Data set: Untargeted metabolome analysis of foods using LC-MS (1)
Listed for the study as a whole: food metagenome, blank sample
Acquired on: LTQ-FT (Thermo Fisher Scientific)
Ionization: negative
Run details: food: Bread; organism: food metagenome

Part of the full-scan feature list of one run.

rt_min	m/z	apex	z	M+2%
80.41	424.992	8.0e3	-	-
80.41	920.807	6.5e3	-	-
80.45	708.247	1.4e4	-	-
80.45	943.583	1.3e4	1	-
80.49	477.272	1.4e4	-	-
80.49	1381.161	1.4e4	-	-
80.52	656.343	4.2e4	-	-
80.52	562.303	3.5e4	-	-
80.52	690.601	2.6e4	-	-
80.52	1139.530	2.5e4	1	-
80.52	613.866	2.4e4	-	-
80.52	789.255	1.9e4	-	-
80.52	562.297	1.8e4	-	-
80.52	552.480	1.6e4	-	-
80.52	394.631	1.4e4	-	-
80.52	424.986	1.3e4	-	-
80.52	1061.585	1.3e4	-	-
80.52	460.402	1.1e4	-	-
80.52	502.256	9.2e3	-	-
80.56	818.396	2.6e4	1	-
80.56	1043.462	1.5e4	1	42
80.56	962.588	1.2e4	1	-
80.56	544.267	1.1e4	-	-
80.56	751.778	9.0e3	-	-
80.56	622.209	8.0e3	-	-
80.56	198.725	7.8e3	-	-
80.56	566.175	6.4e3	-	-
80.59	962.255	2.7e4	-	-
80.59	967.430	2.3e4	-	-
80.59	959.688	2.1e4	-	-
80.59	975.547	2.1e4	-	-
80.59	1122.374	1.7e4	-	-
80.59	1007.483	1.7e4	1	-
80.59	481.137	1.5e4	-	-
80.59	610.571	1.4e4	-	-
80.59	846.079	1.4e4	-	-
80.59	841.134	1.1e4	-	-
80.59	559.454	1.1e4	-	-
80.59	560.762	1.0e4	-	-
80.59	483.724	9.9e3	-	-
80.59	450.507	9.3e3	-	-
80.59	866.525	8.5e3	-	-
80.59	564.723	8.4e3	-	-
80.59	1129.421	7.8e3	-	-
80.59	953.756	6.8e3	-	-
80.63	613.846	3.0e4	-	-
80.63	964.836	2.8e4	-	-
80.63	562.956	2.8e4	-	-
80.63	477.273	2.4e4	1	-
80.63	750.211	2.3e4	-	-
80.63	562.076	2.3e4	-	-
80.63	560.325	2.1e4	-	-
80.63	552.463	2.0e4	-	-
80.63	561.199	2.0e4	-	-
80.63	1124.127	1.9e4	-	-
80.63	516.976	1.9e4	-	-
80.63	1127.650	1.9e4	-	-
80.63	748.650	1.7e4	-	-
80.63	394.620	1.6e4	-	-
80.63	673.226	1.6e4	-	-
80.63	563.838	1.5e4	-	-
80.63	1125.886	1.4e4	-	-
80.63	460.389	1.2e4	-	-
80.63	502.240	1.2e4	-	-
80.63	483.075	1.2e4	-	-
80.63	613.696	1.2e4	-	-
80.63	1354.017	1.1e4	-	-
80.63	1348.940	1.1e4	-	-
80.63	518.093	1.0e4	-	-
80.63	980.449	1.0e4	-	-
80.63	196.038	9.3e3	-	-
80.63	561.637	9.0e3	-	-
80.63	482.427	9.0e3	-	-
80.63	519.590	8.8e3	-	-
80.63	953.740	8.2e3	-	-
80.63	476.247	7.8e3	-	-
80.63	394.613	7.7e3	-	-
80.63	749.429	6.7e3	-	-
80.63	368.312	6.6e3	-	-
80.67	690.580	3.2e4	-	-
80.67	789.234	2.3e4	-	-
80.67	953.511	2.3e4	1	17
80.67	476.292	1.9e4	-	-
80.67	675.755	1.6e4	-	-
80.67	657.346	1.3e4	-	-
80.67	518.840	1.3e4	-	-
80.67	920.766	1.2e4	-	-
80.67	615.796	1.0e4	-	-
80.67	482.104	9.8e3	-	-
80.67	520.718	9.2e3	-	-
80.67	476.253	8.1e3	1	-
80.67	562.515	7.6e3	-	-
80.67	476.249	7.3e3	1	-
80.67	520.341	6.9e3	-	-
80.67	953.680	6.8e3	-	-
80.67	481.781	6.5e3	-	-
80.70	843.105	3.4e4	-	-
80.70	613.855	3.0e4	-	-
80.70	614.744	2.7e4	-	-
80.70	612.651	2.6e4	-	-
